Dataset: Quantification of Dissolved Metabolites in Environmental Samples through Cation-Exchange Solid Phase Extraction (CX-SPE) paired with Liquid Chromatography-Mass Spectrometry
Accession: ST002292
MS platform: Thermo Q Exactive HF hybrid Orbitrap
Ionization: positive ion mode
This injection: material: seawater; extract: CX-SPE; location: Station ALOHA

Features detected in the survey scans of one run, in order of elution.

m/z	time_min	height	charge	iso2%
492.324	14.83	2.1e4	-	-
397.398	14.83	2.0e4	-	-
580.764	14.83	2.0e4	-	-
335.102	14.85	1.1e5	-	-
158.913	14.85	5.2e4	-	-
105.045	14.85	4.8e4	-	-
252.138	14.85	4.0e4	-	-
460.815	14.85	4.0e4	-	-
251.991	14.85	3.2e4	-	-
451.994	14.85	1.7e4	-	-
292.015	14.87	2.5e4	-	-
98.985	14.87	1.9e4	-	-
179.994	14.87	1.9e4	-	-
732.774	14.87	1.8e4	-	-
384.221	14.87	1.7e4	-	-
226.122	14.90	4.8e4	-	-
223.977	14.90	3.6e4	-	-
162.967	14.90	2.4e4	-	-
158.986	14.90	2.0e4	-	-
248.022	14.91	1.1e5	-	-
168.069	14.91	3.7e4	-	-
175.038	14.91	1.9e4	-	-
120.957	14.93	1.7e4	-	-
135.024	14.95	1.9e4	-	-
290.073	14.96	7.6e4	-	-
367.971	14.96	5.6e4	-	-
712.953	14.96	3.7e4	-	-
363.016	14.96	3.5e4	-	-
478.010	14.96	3.0e4	-	-
179.010	14.96	2.9e4	-	-
230.995	14.96	2.6e4	-	-
593.004	14.96	2.4e4	-	-
218.975	14.96	2.2e4	-	-
252.977	14.98	1.3e5	-	-
217.077	14.98	1.3e5	-	-
372.926	14.98	5.8e4	-	-
104.107	14.98	5.5e4	-	-
487.921	14.98	5.5e4	-	-
607.870	14.98	4.7e4	-	-
597.960	14.98	4.4e4	-	-
216.079	14.98	4.3e4	-	-
235.951	14.98	4.1e4	-	-
832.901	14.98	1.8e4	-	-
827.946	14.98	1.7e4	-	-
323.057	14.99	6.0e4	-	-
482.965	14.99	4.8e4	-	-
722.864	14.99	3.2e4	-	-
220.916	15.01	1.1e5	-	-
602.915	15.01	4.9e4	-	-
717.909	15.01	3.4e4	-	-
293.098	15.01	2.6e4	-	-
228.123	15.01	1.9e4	-	-
257.933	15.03	1.4e5	-	-
349.118	15.03	9.6e4	1	-
278.862	15.03	8.5e4	-	-
240.906	15.03	7.4e4	-	-
377.882	15.03	6.4e4	-	-
340.866	15.03	6.0e4	-	-
492.876	15.03	5.0e4	-	-
612.825	15.03	3.9e4	-	-
144.934	15.03	3.7e4	-	-
334.118	15.03	2.8e4	-	-
727.819	15.03	2.5e4	-	-
580.764	15.03	2.1e4	-	-
352.260	15.03	1.7e4	-	-
183.965	15.04	1.1e5	-	-
398.812	15.04	5.1e4	-	-
497.832	15.04	4.1e4	-	-
384.833	15.04	3.4e4	-	-
390.145	15.04	2.8e4	-	-
451.994	15.04	1.9e4	-	-
622.736	15.06	3.4e4	-	-
617.781	15.06	3.3e4	-	-
518.761	15.06	2.1e4	-	-
127.050	15.06	1.7e4	-	-
737.730	15.06	1.7e4	-	-
502.787	15.07	7.7e4	-	-
713.874	15.07	1.9e4	-	-
504.783	15.07	1.7e4	-	-
404.819	15.09	9.1e4	-	-
473.976	15.09	8.1e4	-	-
272.970	15.09	7.4e4	-	-
264.884	15.09	6.4e4	-	-
524.769	15.09	4.0e4	-	-
593.925	15.09	3.9e4	-	-
396.926	15.11	4.9e4	-	-
276.976	15.11	4.3e4	-	-
426.801	15.11	3.0e4	-	-
495.958	15.11	2.1e4	-	-
448.784	15.11	2.0e4	-	-
286.866	15.11	1.9e4	-	-
546.751	15.11	1.8e4	-	-
420.793	15.11	1.7e4	-	-
105.045	15.14	5.0e4	-	-
300.844	15.14	3.3e4	-	-
322.826	15.14	2.2e4	-	-
306.852	15.17	1.2e5	-	-
346.844	15.17	3.3e4	-	-
412.816	15.17	1.8e4	-	-
180.895	15.19	8.1e4	-	-
313.144	15.19	2.6e4	-	-
262.872	15.19	1.9e4	-	-
156.949	15.19	1.8e4	-	-
222.879	15.21	2.9e4	-	-
198.124	15.22	2.1e4	-	-
166.916	15.28	3.4e4	-	-
220.887	15.28	3.1e4	-	-
156.991	15.29	9.2e4	-	-
99.092	15.29	3.8e4	-	-
158.986	15.29	3.1e4	-	-
144.113	15.29	2.0e4	-	-
442.860	15.29	2.0e4	-	-
250.051	15.31	4.5e4	-	-
105.045	15.32	4.3e4	-	-
376.008	15.32	4.0e4	-	-
412.390	15.32	1.8e4	-	-
420.878	15.32	1.7e4	-	-
360.868	15.36	2.3e4	-	-
311.953	15.36	1.9e4	-	-
286.859	15.36	1.7e4	-	-
193.095	15.37	1.7e4	-	-
105.045	15.39	4.5e4	-	-
289.971	15.44	4.5e4	-	-
405.200	15.44	3.9e4	-	-
315.986	15.54	1.8e4	-	-
245.079	15.57	1.8e4	-	-
164.007	15.59	8.9e4	-	-
105.045	15.62	4.2e4	-	-
227.212	15.62	2.7e4	-	-
105.045	15.70	4.0e4	-	-
105.045	15.80	4.7e4	-	-
241.971	15.80	2.3e4	-	-
179.035	15.95	1.6e5	-	-
286.849	15.95	1.8e4	-	-
184.170	15.95	1.7e4	-	-
155.087	15.98	6.8e4	-	-
105.045	15.98	4.6e4	-	-
91.030	16.00	1.2e5	-	-
169.002	16.18	2.0e4	-	-
165.991	16.18	1.8e4	-	-
105.045	16.20	3.9e4	-	-
101.071	16.25	1.5e5	-	-
87.092	16.25	1.5e5	-	-
178.986	16.30	5.5e4	-	-
209.013	16.30	2.9e4	-	-
186.953	16.30	2.7e4	-	-
193.002	16.31	6.4e4	-	-
207.018	16.31	6.2e4	-	-
208.934	16.31	4.5e4	-	-
230.917	16.31	4.4e4	-	-
158.986	16.31	2.7e4	-	-
93.022	16.33	1.1e5	-	-
105.045	16.33	4.5e4	-	-
164.971	16.33	3.0e4	-	-
194.998	16.33	2.6e4	-	-
139.988	16.36	7.4e4	-	-
214.984	16.38	3.4e4	-	-
141.984	16.38	3.0e4	-	-
200.969	16.41	2.5e4	-	-
210.930	16.41	2.0e4	-	-
232.912	16.46	2.0e4	-	-
156.991	16.48	8.3e4	-	-
115.964	16.48	3.6e4	-	-
222.950	16.48	2.2e4	-	-
105.045	16.54	4.2e4	-	-
180.982	16.57	2.1e4	-	-
254.980	16.57	1.9e4	-	-
101.071	16.59	1.5e5	-	-
232.998	16.61	1.8e4	-	-
126.970	16.67	4.2e4	-	-
105.045	16.72	4.1e4	-	-
250.025	16.75	3.4e4	-	-
244.933	16.77	3.8e4	-	-
133.097	16.84	5.5e4	-	-
105.045	16.87	4.1e4	-	-
396.917	16.93	3.4e4	-	-
105.045	16.97	3.9e4	-	-
180.109	17.03	2.6e4	-	-
399.891	17.15	2.0e4	-	-
105.045	17.16	3.9e4	-	-
224.882	17.20	2.3e4	-	-
162.907	17.21	2.6e4	-	-
184.889	17.23	4.8e4	-	-
105.045	17.31	3.8e4	-	-
344.892	17.36	3.0e4	-	-
266.915	17.43	3.2e4	-	-
105.045	17.44	4.0e4	-	-
304.900	17.44	2.7e4	-	-
87.092	17.46	1.3e5	-	-
144.081	17.46	2.2e4	-	-
96.056	17.48	5.4e4	-	-
112.062	17.48	4.8e4	-	-
120.056	17.48	3.1e4	-	-
106.066	17.48	2.0e4	-	-
85.051	17.48	1.8e4	-	-
70.041	17.48	1.7e4	-	-
108.045	17.48	1.7e4	-	-
70.066	17.49	8.6e4	-	-
97.051	17.49	2.0e4	-	-
202.180	17.54	2.1e4	-	-
366.875	17.54	1.8e4	-	-
153.077	17.54	1.7e4	-	-
176.140	17.56	2.1e4	-	-
105.045	17.62	3.5e4	-	-
422.870	17.71	3.9e4	-	-
400.888	17.80	7.0e4	1	-
322.911	17.80	4.6e4	-	-
227.212	17.84	2.2e4	-	-
61.062	17.85	5.2e4	-	-
105.045	17.90	3.7e4	-	-
215.089	17.98	1.9e4	-	-
105.045	18.02	3.8e4	-	-
382.878	18.03	2.9e4	-	-
105.045	18.08	3.5e4	-	-
404.859	18.18	1.7e4	-	-
105.045	18.21	3.5e4	-	-
87.092	18.26	1.0e5	-	-
112.062	18.28	4.8e4	-	-
61.068	18.28	3.9e4	-	-
120.081	18.28	1.9e4	-	-
97.051	18.30	1.8e4	-	-
105.045	18.41	3.8e4	-	-
242.955	18.48	2.6e4	-	-
62.061	18.62	1.3e5	-	-
87.092	18.66	1.6e5	-	-
256.059	18.67	3.2e4	-	-
278.903	18.80	2.9e4	-	-
105.045	18.82	3.2e4	-	-
316.971	18.93	2.8e4	-	-
147.113	18.98	2.1e4	-	-
105.045	19.07	2.9e4	-	-
87.092	19.15	1.5e5	-	-
156.991	19.15	6.2e4	-	-
115.964	19.15	3.2e4	-	-
158.986	19.15	2.8e4	-	-
108.045	19.18	2.2e4	-	-
112.062	19.20	4.6e4	-	-
296.053	19.20	3.9e4	-	-
450.342	19.20	1.9e4	-	-
212.075	19.21	5.1e4	-	-
292.036	19.23	1.7e4	-	-
84.081	19.44	1.7e4	-	-
218.937	19.52	2.9e4	-	-
290.955	19.59	2.3e4	-	-
167.155	19.61	2.1e4	-	-
285.229	19.70	1.7e4	-	-
456.964	19.79	1.8e4	-	-
252.026	19.87	2.7e4	-	-
175.119	19.90	3.5e4	-	-
184.181	20.11	2.8e4	-	-
112.062	20.16	6.0e4	-	-
106.066	20.16	1.9e4	-	-
96.056	20.18	5.7e4	-	-
120.056	20.18	3.6e4	-	-
82.946	20.18	2.1e4	-	-
108.045	20.18	2.0e4	-	-
120.081	20.18	1.9e4	-	-
449.338	20.21	5.6e4	-	-
220.926	20.21	1.9e4	-	-
105.045	20.29	3.1e4	-	-
164.067	20.29	1.7e4	-	-
402.016	20.34	2.1e4	-	-
270.885	20.46	1.1e5	-	-
129.957	20.55	3.7e4	-	-
166.975	20.59	4.2e4	-	-
143.155	20.59	2.5e4	-	-
154.990	20.59	1.7e4	-	-
164.930	20.60	5.1e4	-	-
380.875	20.65	3.9e4	-	-
362.024	20.65	3.4e4	-	-
446.847	20.65	2.3e4	-	-
294.874	20.65	1.8e4	-	-
300.885	20.67	3.2e4	-	-
326.852	20.70	1.8e4	-	-
212.033	20.72	6.5e4	-	-
318.901	20.72	5.2e4	-	-
296.919	20.72	4.8e4	-	-
290.884	20.72	3.1e4	-	-
123.041	20.72	2.8e4	-	-
208.939	20.72	2.1e4	-	-
464.884	20.72	1.9e4	-	-
180.045	20.88	5.5e4	-	-
78.956	20.88	4.2e4	-	-
226.905	20.88	4.1e4	-	-
184.920	20.93	3.1e4	-	-
203.956	20.96	1.8e4	-	-
353.936	20.96	1.7e4	-	-
139.123	21.01	9.5e4	-	-
142.948	21.03	3.3e4	-	-
242.908	21.03	1.7e4	-	-
486.865	21.07	2.0e4	-	-
186.912	21.09	4.5e4	-	-
162.929	21.09	3.3e4	-	-
202.934	21.09	2.8e4	-	-
286.859	21.09	2.6e4	-	-
244.906	21.09	2.6e4	-	-
186.953	21.09	1.9e4	-	-
146.926	21.11	2.0e4	-	-
116.002	21.11	1.8e4	-	-
96.958	21.16	2.4e4	-	-
198.001	21.17	1.8e4	-	-
130.958	21.22	2.3e4	-	-
62.061	21.24	1.4e5	-	-
181.034	21.24	9.4e4	-	-
154.990	21.24	2.3e4	-	-
141.139	21.24	1.7e4	-	-
294.952	21.27	3.9e4	-	-
402.883	21.27	3.6e4	-	-
376.849	21.27	3.2e4	-	-
424.865	21.27	2.2e4	-	-
97.992	21.29	1.3e5	-	-
262.872	21.29	2.0e4	-	-
526.884	21.29	2.0e4	-	-
222.950	21.29	1.8e4	-	-
194.998	21.29	1.8e4	-	-
232.912	21.30	2.1e4	-	-
328.844	21.30	1.9e4	-	-
458.025	21.30	1.7e4	-	-
308.886	21.30	1.7e4	-	-
157.029	21.34	1.8e4	-	-
141.984	21.38	1.9e4	-	-
208.934	21.40	3.9e4	-	-
214.984	21.40	2.2e4	-	-
270.909	21.40	1.8e4	-	-
143.040	21.42	6.5e4	-	-
180.982	21.42	2.0e4	-	-
202.922	21.43	5.6e4	-	-
250.892	21.43	5.1e4	-	-
119.040	21.43	2.1e4	-	-
200.969	21.43	1.8e4	-	-
139.018	21.45	1.4e5	-	-
332.869	21.45	2.3e4	-	-
340.883	21.47	7.9e4	-	-
210.930	21.47	1.9e4	-	-
296.045	21.48	2.5e4	-	-
212.212	21.48	2.4e4	-	-
145.076	21.50	1.4e5	-	-
268.894	21.50	2.8e4	-	-
164.971	21.50	2.0e4	-	-
117.103	21.53	1.6e5	-	-
101.108	21.53	1.4e5	-	-
140.118	21.53	1.1e5	-	-
150.103	21.53	1.1e5	-	-
165.114	21.53	1.1e5	-	-
129.103	21.53	1.0e5	-	-
141.114	21.53	3.5e4	-	-
131.082	21.55	1.1e5	-	-
144.077	21.55	7.9e4	-	-
102.067	21.55	6.8e4	-	-
143.082	21.55	6.4e4	-	-
134.071	21.55	6.3e4	-	-
158.093	21.55	5.9e4	-	-
168.077	21.55	4.4e4	-	-
